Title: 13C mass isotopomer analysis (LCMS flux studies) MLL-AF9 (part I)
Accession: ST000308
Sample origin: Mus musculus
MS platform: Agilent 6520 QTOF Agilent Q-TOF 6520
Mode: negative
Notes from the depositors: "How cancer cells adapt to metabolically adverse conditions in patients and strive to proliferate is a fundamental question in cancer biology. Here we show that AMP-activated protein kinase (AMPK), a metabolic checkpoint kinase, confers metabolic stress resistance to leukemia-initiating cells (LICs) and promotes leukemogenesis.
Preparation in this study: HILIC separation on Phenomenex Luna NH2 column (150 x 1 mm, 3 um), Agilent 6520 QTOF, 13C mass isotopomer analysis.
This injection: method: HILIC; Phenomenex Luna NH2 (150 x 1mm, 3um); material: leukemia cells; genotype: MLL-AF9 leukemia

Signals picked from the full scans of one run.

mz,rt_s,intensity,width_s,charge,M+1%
787.204,1699,1.5e4,19,1,59
589.169,1700,3.6e4,19,1,47
812.544,1706,2.3e4,36,1,54
635.209,1708,5.5e5,22,1,48
599.231,1709,8.4e4,21,1,48
391.288,1714,1.2e4,60,1,29
714.507,1715,2.0e4,80,1,43
847.172,1715,1.4e4,34,-,-
849.171,1715,1.1e4,32,1,52
744.553,1716,6.2e3,245,-,-
848.173,1720,8.7e3,33,-,-
367.243,1721,3.5e4,57,1,26
740.523,1723,1.1e4,113,-,-
914.584,1728,8.3e3,34,1,38
913.580,1731,1.6e4,31,-,-
663.190,1731,8.8e3,27,1,52
695.175,1732,1.3e5,27,1,54
443.238,1733,1.0e4,42,1,38
907.263,1735,1.9e4,29,1,71
709.227,1740,1.8e4,29,1,57
393.277,1741,7.7e3,20,-,-
837.549,1742,2.2e4,42,-,-
854.277,1745,6.1e3,30,1,68
839.559,1746,7.2e3,48,-,-
853.274,1748,9.1e3,29,-,-
838.555,1752,1.6e4,48,-,-
576.495,1753,2.1e4,141,-,-
863.566,1756,1.9e5,40,1,49
968.231,1757,1.2e4,45,-,-
465.139,1758,7.3e3,34,-,-
967.229,1760,1.6e4,46,-,-
969.228,1760,1.3e4,44,1,54
866.574,1761,7.5e3,43,-,-
577.498,1766,8.1e3,134,-,-
574.495,1767,4.8e4,141,-,-
575.499,1772,1.8e4,142,-,-
390.310,1782,7.0e3,51,-,-
889.582,1783,2.4e4,50,-,-
389.307,1785,2.3e4,58,-,-
890.588,1786,1.3e4,52,1,35
465.143,1792,6.4e3,19,-,-
793.308,1793,1.1e4,35,1,63
829.285,1794,5.0e4,41,1,64
996.011,1796,1.8e4,4,1,26
805.985,1796,9.2e3,4,-,-
722.512,1805,5.7e4,95,1,46
788.544,1809,8.0e4,58,-,-
789.547,1813,3.8e4,57,1,29
672.495,1815,6.4e3,65,-,-
889.251,1820,7.4e3,75,-,-
465.149,1823,6.3e3,44,-,-
794.547,1825,2.8e4,201,-,-
819.594,1827,7.8e3,202,-,-
796.547,1831,1.4e4,210,1,40
748.527,1835,1.6e4,95,-,-
795.550,1835,1.5e4,206,-,-
818.591,1839,1.5e4,205,-,-
749.530,1840,8.5e3,88,-,-
698.512,1865,5.5e4,56,-,-
699.514,1872,2.5e4,59,1,36
725.529,1877,9.4e3,90,-,-
724.525,1886,1.9e4,106,-,-
516.281,1886,6.7e3,47,-,-
517.278,1887,8.1e3,63,-,-
465.147,1887,6.1e3,40,1,41
515.280,1890,1.6e4,55,-,-
821.569,1914,1.3e4,165,-,-
1023.361,1914,8.8e3,76,1,84
820.565,1917,2.7e4,169,-,-
822.564,1919,1.2e4,156,-,-
465.145,1922,6.4e3,80,-,-
823.568,1922,5.8e3,179,-,-
790.539,1930,1.9e4,62,-,-
791.542,1936,1.1e4,59,-,-
996.011,1981,2.0e4,12,1,22
805.985,1981,6.9e3,11,1,20
465.147,1990,5.9e3,26,-,-
465.152,2050,6.3e3,46,-,-
